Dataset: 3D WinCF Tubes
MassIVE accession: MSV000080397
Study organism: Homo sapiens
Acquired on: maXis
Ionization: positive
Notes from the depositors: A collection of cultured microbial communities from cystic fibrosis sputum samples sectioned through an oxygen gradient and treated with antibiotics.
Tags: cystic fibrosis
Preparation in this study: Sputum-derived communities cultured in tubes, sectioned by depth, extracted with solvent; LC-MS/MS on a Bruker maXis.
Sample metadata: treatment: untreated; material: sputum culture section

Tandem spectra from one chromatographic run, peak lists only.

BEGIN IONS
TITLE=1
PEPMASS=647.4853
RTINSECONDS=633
647.4844 100
645.4820 35
335.2143 24
264.2667 15
391.2450 13
644.6048 12
380.3892 11
644.5553 11
519.3814 11
262.2563 11
END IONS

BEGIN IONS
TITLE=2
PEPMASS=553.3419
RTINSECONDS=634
497.2772 100
550.6246 77
498.2780 43
551.6317 38
441.2152 30
282.2816 19
282.3135 18
121.0740 15
415.3138 15
442.2224 14
END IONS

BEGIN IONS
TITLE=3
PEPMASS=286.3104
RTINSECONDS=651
175.0631 100
146.0611 68
186.0558 51
147.0665 40
188.0709 21
158.0575 20
133.0644 20
132.0450 19
160.0377 17
241.1405 16
END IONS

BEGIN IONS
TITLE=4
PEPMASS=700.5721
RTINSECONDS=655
184.0728 100
264.2671 28
282.2766 11
520.5076 8
265.2773 6
521.5049 5
680.4563 5
86.0938 5
577.5197 5
491.4960 4
END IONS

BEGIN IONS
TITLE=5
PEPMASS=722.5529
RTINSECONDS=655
722.5530 100
542.4895 41
666.4727 34
184.0719 24
188.1040 17
186.1190 16
543.4900 15
604.5322 15
578.5273 14
203.1313 13
END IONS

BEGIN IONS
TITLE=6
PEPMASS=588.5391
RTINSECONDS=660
588.5441 100
313.2764 41
585.6184 25
425.4001 24
81.0675 24
495.4451 23
258.2859 23
530.4562 22
586.5960 22
123.1145 21
END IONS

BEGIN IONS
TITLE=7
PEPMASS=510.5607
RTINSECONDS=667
508.5810 100
510.5585 68
508.3886 28
254.2916 27
493.5494 23
256.2667 17
160.0931 15
492.5409 15
269.1841 15
430.3166 15
END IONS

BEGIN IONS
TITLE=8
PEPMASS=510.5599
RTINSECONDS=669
508.5792 100
510.5620 59
492.5544 26
283.2646 21
309.3335 19
254.2831 18
256.2697 16
86.8739 15
470.3947 15
144.1021 14
END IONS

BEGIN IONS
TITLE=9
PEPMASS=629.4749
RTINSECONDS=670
629.4730 100
485.4431 8
357.0733 7
626.5229 7
294.3127 7
342.0188 7
202.1549 7
317.2033 7
624.4532 7
188.1474 6
END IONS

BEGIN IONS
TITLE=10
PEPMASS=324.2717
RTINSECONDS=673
324.2712 100
112.0210 17
220.2171 13
238.1800 11
145.0940 11
148.0662 11
168.0881 10
186.2245 10
99.0227 10
212.0898 9
END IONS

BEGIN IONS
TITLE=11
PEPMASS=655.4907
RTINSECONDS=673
655.4905 100
588.5345 15
233.1268 14
437.2010 13
317.2066 11
169.1981 11
255.0281 11
339.3403 11
319.2291 10
162.0532 10
END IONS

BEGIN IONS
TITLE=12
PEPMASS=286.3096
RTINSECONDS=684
175.0631 100
188.0684 44
186.0557 40
147.0669 39
133.0501 38
187.0614 27
202.0887 25
214.0845 22
146.0573 21
228.1396 18
END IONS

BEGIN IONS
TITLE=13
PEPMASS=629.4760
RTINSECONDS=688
629.4751 100
317.2058 29
351.7258 14
117.0913 14
109.1015 13
301.3072 13
374.2458 13
337.2691 13
524.7589 12
175.1581 12
END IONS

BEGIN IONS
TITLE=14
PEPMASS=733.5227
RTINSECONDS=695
184.0721 100
733.5277 26
731.6184 15
185.1086 14
228.8128 14
591.5357 12
176.0669 11
278.9109 11
141.1275 11
616.4271 11
END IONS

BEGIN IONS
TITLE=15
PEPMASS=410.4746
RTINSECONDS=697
194.0913 100
90.9771 55
243.9390 55
171.0935 49
184.8870 47
251.0344 47
137.1276 46
215.1345 44
212.2374 44
163.0695 43
END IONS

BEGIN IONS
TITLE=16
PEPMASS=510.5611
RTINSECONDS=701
508.5809 100
510.5608 34
144.0972 18
256.2657 15
254.2828 14
258.2786 13
283.2568 12
449.3042 12
435.2001 11
426.7968 11
END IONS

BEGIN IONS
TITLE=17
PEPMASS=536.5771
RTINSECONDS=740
536.5788 100
282.2811 20
264.2635 12
254.2871 10
282.3141 10
226.2523 9
240.2710 8
163.0038 8
192.0366 8
264.2981 8
END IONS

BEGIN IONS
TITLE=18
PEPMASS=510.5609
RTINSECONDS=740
508.5818 100
510.5616 33
282.2767 22
254.2858 22
224.9863 15
242.2946 14
192.9964 13
256.2997 13
254.2164 13
257.9541 13
END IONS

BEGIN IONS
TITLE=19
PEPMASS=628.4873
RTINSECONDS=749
560.5047 100
561.5080 52
313.2629 21
195.9791 17
233.1389 15
288.0475 15
166.0992 15
225.0397 14
564.4615 14
520.5867 13
END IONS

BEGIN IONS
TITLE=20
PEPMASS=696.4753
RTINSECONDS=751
560.5011 100
561.5031 45
694.6259 13
694.6823 9
558.3107 9
560.2663 8
393.2985 8
428.3928 8
539.4177 7
302.0081 7
END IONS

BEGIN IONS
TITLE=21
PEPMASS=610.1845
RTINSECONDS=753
355.0710 100
356.0726 61
221.0863 48
239.0965 48
149.0420 42
281.0518 40
285.0104 37
357.0692 36
418.9907 36
415.0365 31
END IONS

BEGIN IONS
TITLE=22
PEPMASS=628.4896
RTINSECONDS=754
560.5018 100
561.5067 29
562.5096 12
441.1595 3
317.9348 3
END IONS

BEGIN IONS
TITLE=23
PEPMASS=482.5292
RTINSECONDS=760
482.5308 100
480.5509 80
254.2841 45
270.3154 17
464.5251 17
151.1543 15
176.0656 13
253.1051 13
255.2868 13
171.0027 13
END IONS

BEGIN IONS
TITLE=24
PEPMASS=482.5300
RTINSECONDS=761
480.5482 100
482.5327 67
254.2811 20
286.3165 19
226.2529 19
255.2870 18
177.1581 13
464.5266 13
239.1938 12
97.0734 12
END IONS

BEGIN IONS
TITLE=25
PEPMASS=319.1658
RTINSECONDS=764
319.1620 100
238.1089 23
213.1116 23
237.1124 22
107.0581 22
236.1038 17
90.9769 14
200.1078 13
278.1401 13
229.1132 13
END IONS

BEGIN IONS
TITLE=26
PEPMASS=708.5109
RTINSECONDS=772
607.3926 100
663.4540 57
552.3348 47
664.4573 38
495.2727 34
609.3867 34
551.3262 31
184.0741 17
553.3342 17
439.2136 13
END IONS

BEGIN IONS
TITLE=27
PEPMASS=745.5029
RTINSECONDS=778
617.5120 100
84.0813 32
605.5426 31
685.4302 29
83.0591 25
674.6023 21
184.0753 20
495.2585 20
118.0914 19
96.9185 19
END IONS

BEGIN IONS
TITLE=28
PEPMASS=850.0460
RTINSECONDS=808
808.0011 100
184.0706 30
808.9957 21
493.2257 18
478.3082 16
185.0760 15
607.7807 15
496.7682 15
158.9630 15
183.0184 14
END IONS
